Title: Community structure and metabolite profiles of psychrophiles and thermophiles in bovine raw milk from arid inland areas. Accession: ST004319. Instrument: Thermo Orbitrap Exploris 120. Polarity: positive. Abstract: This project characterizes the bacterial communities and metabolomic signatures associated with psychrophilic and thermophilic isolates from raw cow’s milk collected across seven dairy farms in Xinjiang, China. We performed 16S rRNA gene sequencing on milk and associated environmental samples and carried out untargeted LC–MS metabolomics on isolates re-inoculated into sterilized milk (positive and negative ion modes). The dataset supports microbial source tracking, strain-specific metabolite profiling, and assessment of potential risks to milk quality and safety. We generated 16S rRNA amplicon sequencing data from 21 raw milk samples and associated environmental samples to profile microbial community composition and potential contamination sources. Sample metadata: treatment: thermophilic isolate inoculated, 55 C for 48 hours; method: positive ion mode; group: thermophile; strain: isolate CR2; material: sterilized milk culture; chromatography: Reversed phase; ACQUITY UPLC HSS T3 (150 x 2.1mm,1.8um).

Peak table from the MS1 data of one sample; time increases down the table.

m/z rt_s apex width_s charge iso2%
102.0339 40 4.6e6 3 - -
127.0028 40 2.9e6 3 - -
369.9250 40 2.6e6 3 1 12
273.9558 40 1.5e6 3 - -
243.9599 40 9.9e5 2 - -
117.9975 40 8.7e5 3 - -
139.0180 40 8.1e5 4 - -
255.9450 40 6.9e6 3 1 8
232.9285 40 5.6e6 3 1 -
214.9178 40 4.1e6 3 1 -
250.9392 40 1.4e6 3 - -
362.8867 40 1.0e6 3 - -
344.8758 40 7.6e5 3 - -
385.9025 40 6.9e5 3 - -
364.9195 40 6.0e5 2 - -
271.9169 41 1.3e6 4 - -
147.5162 41 9.5e5 3 - -
168.0163 41 9.3e5 4 - -
248.9009 41 7.2e5 3 - -
260.9246 41 9.1e5 5 - -
265.9036 41 7.8e5 5 - -
152.9473 43 1.1e6 2 - -
334.9154 43 8.1e5 1 1 -
402.9027 43 7.5e5 1 - -
350.8930 43 7.0e5 1 - -
418.8799 43 6.6e5 1 - -
282.9056 43 6.3e5 1 - -
470.8901 43 6.2e5 1 - -
301.1414 43 6.1e5 5 1 -
266.9279 43 6.0e5 1 1 -
288.9222 43 4.6e6 2 - -
272.9445 43 2.4e6 2 1 14
220.9348 43 2.3e6 2 1 -
356.9096 43 2.0e6 2 1 -
408.9198 43 1.3e6 2 1 15
340.9322 43 1.3e6 2 1 14
476.9073 43 1.1e6 2 1 15
204.9572 43 7.9e5 2 1 11
424.8970 43 2.1e6 2 1 4
492.8844 43 1.5e6 2 1 -
